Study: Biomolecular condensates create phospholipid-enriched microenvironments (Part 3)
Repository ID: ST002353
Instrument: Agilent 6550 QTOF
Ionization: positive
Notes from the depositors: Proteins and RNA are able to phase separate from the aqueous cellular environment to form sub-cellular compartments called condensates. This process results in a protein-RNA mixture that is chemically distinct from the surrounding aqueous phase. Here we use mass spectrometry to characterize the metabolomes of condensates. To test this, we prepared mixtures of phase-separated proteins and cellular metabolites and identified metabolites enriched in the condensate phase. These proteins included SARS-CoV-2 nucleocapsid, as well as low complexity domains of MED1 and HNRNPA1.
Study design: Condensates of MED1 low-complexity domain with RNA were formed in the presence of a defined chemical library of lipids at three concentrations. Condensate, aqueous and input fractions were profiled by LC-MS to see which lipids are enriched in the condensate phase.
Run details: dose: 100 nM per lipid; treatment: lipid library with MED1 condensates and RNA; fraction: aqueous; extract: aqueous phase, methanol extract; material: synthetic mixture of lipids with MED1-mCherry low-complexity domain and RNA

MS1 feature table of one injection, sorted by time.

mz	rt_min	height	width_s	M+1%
223.129	18.70	4.8e3	97	-
289.245	18.70	4.2e3	8	-
201.112	18.70	2.9e3	16	-
319.185	18.70	2.2e3	5	-
249.145	18.72	5.2e3	75	-
255.194	18.72	5.0e3	105	-
245.078	18.72	2.7e3	53	-
260.163	18.72	2.5e3	8	-
657.362	18.72	2.2e3	8	-
382.243	18.72	2.1e3	22	-
317.172	18.74	2.2e4	116	-
296.211	18.74	5.7e3	14	-
265.105	18.74	5.5e3	57	-
391.210	18.74	3.5e3	93	-
270.212	18.74	3.5e3	89	-
397.268	18.74	2.7e3	17	-
131.082	18.74	2.7e3	10	-
335.181	18.75	1.3e4	91	-
209.079	18.75	1.2e4	91	-
665.150	18.75	5.2e3	110	-
365.193	18.75	3.2e3	76	-
123.080	18.75	3.0e3	18	-
195.066	18.75	2.9e3	62	-
239.199	18.75	2.7e3	74	-
211.170	18.75	2.7e3	28	-
314.199	18.75	2.6e3	12	-
328.254	18.75	2.6e3	9	-
198.983	18.75	2.4e3	32	-
181.122	18.75	2.1e3	9	-
387.284	18.75	2.1e3	9	-
387.252	18.75	2.0e3	14	-
331.151	18.77	8.4e3	90	-
376.211	18.77	4.5e3	47	-
102.055	18.77	3.4e3	28	-
401.212	18.77	3.0e3	21	-
250.224	18.77	2.5e3	11	-
401.301	18.77	2.4e3	8	-
301.250	18.77	2.3e3	9	-
474.268	18.77	2.3e3	30	-
987.190	18.77	2.1e3	13	-
182.080	18.77	2.0e3	9	-
239.126	18.79	6.9e3	123	-
413.271	18.79	5.4e3	116	-
285.241	18.79	4.4e3	31	-
309.280	18.79	2.8e3	13	-
308.190	18.79	2.5e3	10	-
287.125	18.79	2.2e3	9	-
411.286	18.80	7.1e3	125	-
213.149	18.80	4.9e3	108	-
359.184	18.80	4.7e3	29	-
275.165	18.80	3.9e3	22	-
267.230	18.80	3.1e3	97	-
331.259	18.80	3.0e3	22	-
300.223	18.80	2.8e3	8	-
210.157	18.80	2.4e3	12	-
285.107	18.80	2.3e3	6	-
106.086	18.82	1.7e4	35	-
195.137	18.82	4.0e3	94	-
297.278	18.82	3.7e3	97	-
184.144	18.82	3.6e3	95	-
308.279	18.82	3.5e3	50	-
253.108	18.82	3.5e3	20	-
109.101	18.82	3.1e3	23	-
413.336	18.82	3.1e3	36	-
332.153	18.82	2.9e3	9	-
321.275	18.82	2.9e3	84	-
280.205	18.82	2.7e3	7	-
278.259	18.82	2.4e3	6	-
269.174	18.84	8.0e3	35	-
313.199	18.84	6.4e3	10	-
229.143	18.84	3.6e3	20	-
357.203	18.84	3.6e3	94	-
303.268	18.84	3.5e3	58	-
322.295	18.84	3.1e3	35	-
250.186	18.84	2.9e3	32	-
211.132	18.84	2.8e3	57	-
748.483	18.84	2.8e3	33	-
260.159	18.84	2.8e3	5	-
264.242	18.84	2.8e3	17	-
102.091	18.84	2.5e3	9	-
280.162	18.85	6.6e3	120	-
301.213	18.85	5.3e3	68	-
235.203	18.85	3.5e3	68	-
428.284	18.85	3.3e3	25	-
256.192	18.85	3.3e3	92	-
298.205	18.85	2.4e3	15	-
195.102	18.87	5.5e3	108	-
278.146	18.87	4.2e3	77	-
88.075	18.87	4.0e3	26	-
273.180	18.87	3.9e3	25	-
268.162	18.87	2.4e3	7	-
289.249	18.89	4.7e3	10	-
204.122	18.89	4.0e3	44	-
385.303	18.89	3.8e3	104	-
207.100	18.89	3.3e3	93	-
261.221	18.89	3.0e3	51	-
421.335	18.89	2.9e3	20	-
264.196	18.90	4.2e3	97	-
391.284	18.90	4.0e3	106	-
275.236	18.90	3.9e3	36	-
213.112	18.90	3.4e3	98	-
363.321	18.90	2.9e3	96	-
223.095	18.92	9.0e3	117	-
119.086	18.92	8.8e3	57	-
273.219	18.92	4.9e3	14	-
327.079	18.92	3.8e3	95	-
349.306	18.92	3.5e3	98	-
229.180	18.92	3.4e3	100	-
321.315	18.93	5.4e3	102	-
279.269	18.93	5.3e3	58	-
338.342	18.93	5.1e3	113	-
227.128	18.93	3.9e3	26	-
253.178	18.95	3.9e3	70	-
282.279	18.95	3.9e3	46	-
354.239	18.95	3.6e3	99	-
340.214	18.97	5.9e3	46	-
395.255	18.97	4.7e3	33	-
249.184	18.98	9.6e3	205	-
313.196	18.98	6.3e3	28	-
357.128	18.98	5.5e3	69	-
205.159	18.98	5.1e3	66	-
313.145	18.98	4.6e3	34	-
287.233	18.98	4.5e3	32	-
643.345	18.98	3.8e3	22	-
198.159	19.00	7.0e3	120	-
304.900	19.02	5.3e3	80	-
303.198	19.03	6.6e3	106	-
259.198	19.03	4.8e3	28	-
141.091	19.05	5.7e3	30	-
241.216	19.07	8.4e3	159	-
165.055	19.07	7.6e3	38	-
220.142	19.07	6.3e3	75	-
279.202	19.08	1.4e4	264	-
381.239	19.08	8.8e3	194	-
296.209	19.08	6.5e3	36	-
341.199	19.10	6.8e3	39	-
143.117	19.10	6.3e3	53	-
235.132	19.12	7.4e3	128	-
219.174	19.12	6.7e3	122	-
213.185	19.12	6.6e3	127	-
309.041	19.13	1.1e4	119	-
169.086	19.13	6.6e3	62	-
261.242	19.13	5.5e3	81	-
412.281	19.15	1.1e4	84	-
257.176	19.15	7.2e3	72	-
189.087	19.15	6.2e3	16	-
122.096	19.18	7.3e3	124	-
368.096	19.20	7.0e3	66	-
407.073	19.23	1.1e4	62	-
215.128	19.27	9.5e3	212	-
265.179	19.27	9.0e3	197	-
177.088	19.28	7.9e3	39	-
291.266	19.30	9.0e3	83	-
255.232	19.30	7.0e3	143	-
345.116	19.32	1.8e4	81	-
342.227	19.32	7.4e3	87	-
269.174	19.33	7.9e3	7	-
227.159	19.35	8.1e3	126	-
328.112	19.36	2.0e4	95	-
323.185	19.36	9.1e3	165	-
277.251	19.36	9.0e3	219	-
261.110	19.46	7.5e3	10	-
309.170	19.48	8.6e3	91	-
227.200	19.55	8.2e3	188	-
189.087	19.56	7.3e3	30	-
241.216	19.60	8.5e3	22	-
205.086	19.60	8.5e3	110	-
341.198	19.60	8.1e3	40	-
342.227	19.61	7.7e3	16	-
267.158	19.65	9.9e3	236	-
291.267	19.65	8.9e3	8	-
219.173	19.66	7.5e3	9	-
255.232	19.68	7.8e3	27	-
269.174	19.68	7.7e3	9	-
202.144	19.71	1.2e4	66	-
285.207	19.71	8.4e3	18	-
296.209	19.80	6.3e3	5	-
332.103	19.84	1.3e4	94	-
177.088	19.91	7.5e3	38	-
219.173	19.91	7.3e3	12	-
121.051	19.93	7.1e3	8	-
303.199	19.93	6.6e3	7	-
189.087	19.94	6.8e3	13	-
291.262	19.96	7.9e3	7	-
236.172	19.98	7.2e3	17	-
241.216	19.99	8.1e3	15	-
342.226	20.01	7.8e3	11	-
247.094	20.06	7.6e3	35	-
285.171	20.06	7.1e3	19	-
420.332	20.09	8.3e3	213	-
303.199	20.09	7.2e3	6	-
261.109	20.14	8.3e3	40	-
291.194	20.14	7.4e3	28	-
327.209	20.16	1.3e4	170	-
291.265	20.16	9.5e3	42	-
323.185	20.16	9.0e3	38	-
205.086	20.27	6.9e3	8	-
257.176	20.39	7.9e3	14	-
323.185	20.41	9.5e3	16	-
420.332	20.41	7.6e3	8	-
385.091	20.47	1.3e4	145	-
261.109	20.51	9.1e3	16	-
169.086	20.52	9.2e3	44	-
291.194	20.54	8.3e3	13	-
215.128	20.64	8.5e3	9	-
249.221	20.94	1.2e4	267	-
257.176	20.94	9.7e3	8	-
279.200	21.00	9.7e3	10	-
165.054	21.04	1.0e4	98	-
267.158	21.07	9.3e3	24	-
265.180	21.10	8.4e3	8	-
461.358	21.22	1.5e4	265	-
215.128	21.28	9.4e3	8	-
367.172	21.48	1.7e4	157	-
327.208	21.53	1.1e4	18	-
249.185	21.55	9.7e3	30	-
352.154	21.58	3.8e4	157	-
427.280	21.68	1.4e4	289	-
249.184	21.70	9.4e3	4	-
265.180	21.73	1.1e4	12	-
171.134	21.73	1.0e4	29	-
327.212	21.76	1.1e4	12	-
327.205	21.83	1.0e4	10	-
165.090	21.83	9.3e3	7	-
379.182	21.98	1.5e4	222	-
299.162	22.19	1.0e4	10	-
132.065	22.29	2.0e4	336	-
267.158	22.33	1.2e4	33	-
323.134	22.36	3.2e4	342	-
265.252	22.43	1.2e4	41	-
371.249	22.51	3.8e4	439	-
327.205	22.56	1.1e4	12	-
399.248	22.77	2.3e4	424	-
327.214	22.82	1.2e4	6	-
306.129	22.84	2.6e4	299	-
353.239	22.92	2.8e4	336	-
327.998	22.94	2.6e4	151	-
327.205	23.04	1.4e4	17	-
367.222	23.07	2.7e4	438	-
328.212	23.07	1.4e4	284	-
513.945	23.07	1.4e4	102	-
313.195	23.07	1.1e4	6	-
312.986	23.09	2.4e4	174	-
332.954	23.09	1.3e4	59	-
163.038	23.12	1.3e4	21	-
141.090	23.12	1.3e4	15	-
249.220	23.12	1.1e4	6	-
318.938	23.20	4.3e4	171	-
236.004	23.22	1.7e4	99	-
267.158	23.22	1.2e4	43	-
240.961	23.25	1.2e4	9	-
314.983	23.34	2.0e4	167	-
239.162	23.37	2.1e4	136	-
327.203	23.37	1.3e4	14	-
381.237	23.37	1.2e4	13	-
155.069	23.50	1.4e4	53	-
279.194	23.55	2.0e4	130	-
163.037	23.57	1.3e4	5	-
310.121	23.60	2.6e4	300	-
327.204	23.60	1.3e4	8	-
249.219	23.70	1.4e4	31	-
267.157	23.70	1.3e4	6	-
249.184	23.82	1.5e4	132	-
163.038	23.82	1.4e4	12	-
310.234	23.90	3.6e4	139	-
357.989	23.90	1.7e4	175	-
328.211	23.90	1.5e4	19	-
239.157	24.05	1.9e4	5	-
141.090	24.10	1.2e4	6	-
239.162	24.13	2.0e4	11	-
204.112	24.13	1.5e4	38	-
171.133	24.13	1.4e4	111	-
236.094	24.28	1.4e4	101	-
239.159	24.29	2.1e4	17	-
249.107	24.39	4.1e4	156	-
327.204	24.53	1.3e4	15	-
295.101	24.61	2.8e4	97	-
317.084	24.62	1.3e4	11	-
227.199	24.66	1.2e4	7	-
163.074	24.82	1.0e4	6	-
239.125	25.19	1.2e4	29	-
171.100	25.32	7.1e3	22	-
254.144	25.34	6.4e3	19	-
173.088	25.34	6.3e3	26	-
227.125	25.34	5.9e3	10	-
427.279	25.35	1.3e4	106	-
313.143	25.35	6.4e3	43	-
198.155	25.35	5.1e3	6	-
280.162	25.37	9.5e3	49	-
179.067	25.37	8.7e3	12	-
223.123	25.37	8.5e3	19	-
253.214	25.37	8.4e3	49	-
337.235	25.37	7.2e3	19	-
291.228	25.37	7.0e3	8	-
219.101	25.37	6.9e3	10	-
309.279	25.39	6.8e3	11	-
238.223	25.40	2.5e4	197	-
247.224	25.40	8.2e3	14	-
328.110	25.40	6.8e3	21	-
155.030	25.42	8.0e3	35	-
337.210	25.42	7.1e3	21	-
238.142	25.44	4.2e4	174	-
317.171	25.44	6.3e3	33	-
264.242	25.44	5.2e3	5	-
239.161	25.45	2.6e4	25	-
273.218	25.45	1.6e4	63	-
235.130	25.45	1.5e4	13	-
239.126	25.45	1.1e4	9	-
334.170	25.45	9.2e3	36	-
327.077	25.45	5.4e3	20	-
137.095	25.47	4.7e3	29	-
305.268	25.47	4.3e3	6	-
291.194	25.48	3.2e4	206	-
287.235	25.48	9.1e3	49	-
239.196	25.48	7.1e3	25	-
228.231	25.48	6.5e3	40	-
265.211	25.48	6.3e3	33	-
254.147	25.48	5.9e3	11	-
278.262	25.48	5.6e3	34	-
105.032	25.48	4.2e3	30	-
249.219	25.50	1.8e4	87	-
331.186	25.50	1.4e4	47	-
97.063	25.50	5.3e3	11	-
313.246	25.50	4.7e3	37	-
135.045	25.50	3.8e3	12	-
265.251	25.52	2.0e4	123	23
267.122	25.52	1.9e4	401	-
300.164	25.52	1.2e4	41	-
214.088	25.52	1.1e4	71	-
247.225	25.52	8.1e3	34	-
265.214	25.52	6.7e3	15	-
253.246	25.52	5.5e3	13	-
298.202	25.52	4.8e3	6	-
285.241	25.52	4.0e3	12	-
279.191	25.54	2.4e4	57	19
328.211	25.54	1.5e4	117	-
227.198	25.54	1.4e4	46	-
279.267	25.54	1.0e4	47	-
301.141	25.54	8.4e3	31	-
259.166	25.54	6.1e3	6	-
217.118	25.54	5.1e3	15	-
280.255	25.54	3.6e3	9	-
215.093	25.54	3.5e3	24	-
209.079	25.55	1.6e4	60	-
267.156	25.55	1.6e4	100	-
259.199	25.55	1.2e4	57	-
181.048	25.55	1.2e4	69	-
316.162	25.55	6.3e3	26	-
257.074	25.55	6.3e3	20	-
109.064	25.55	5.3e3	32	-
675.466	25.55	3.3e3	25	-
150.025	25.55	3.2e3	24	-
104.991	25.57	7.1e3	26	-
258.176	25.57	6.9e3	39	-
217.121	25.57	5.7e3	32	-
199.095	25.57	4.5e3	32	-
260.150	25.57	4.0e3	21	-
155.032	25.59	7.5e3	13	-
223.123	25.59	7.5e3	21	-
270.172	25.59	5.2e3	17	-
207.100	25.59	4.5e3	27	-
210.155	25.59	4.4e3	25	-
322.294	25.59	4.3e3	28	-
157.084	25.59	4.3e3	10	-
231.135	25.59	3.2e3	20	-
256.233	25.59	3.0e3	22	-
243.168	25.60	4.7e3	18	-
301.172	25.60	4.5e3	24	-
153.054	25.60	3.4e3	25	-
246.186	25.60	2.9e3	7	-
245.187	25.62	1.1e4	53	-
368.227	25.62	6.4e3	35	-
339.222	25.62	6.3e3	25	-
263.163	25.62	3.1e3	13	-
351.077	25.63	1.5e4	34	-
81.030	25.63	5.2e3	25	-
359.044	25.63	4.3e3	19	-
295.262	25.63	3.8e3	19	-
199.132	25.63	3.6e3	16	-
359.221	25.63	2.6e3	21	-
256.125	25.63	2.4e3	11	-
337.061	25.65	1.7e4	27	-
253.243	25.65	5.3e3	22	-
129.098	25.65	4.4e3	7	-
345.202	25.65	3.7e3	13	-
111.049	25.65	2.7e3	11	-
127.111	25.65	2.5e3	17	-
288.180	25.65	2.4e3	19	-
354.242	25.67	5.7e3	32	-
223.095	25.67	4.1e3	18	-
373.058	25.67	3.3e3	11	-
230.173	25.67	2.8e3	7	-
195.063	25.67	2.8e3	9	-
244.225	25.67	2.7e3	10	-
286.234	25.67	2.6e3	11	-
260.206	25.67	2.6e3	10	-
357.272	25.67	2.1e3	7	-
299.260	25.68	2.7e3	17	-
381.176	25.68	2.5e3	9	-
341.277	25.70	3.3e3	12	-
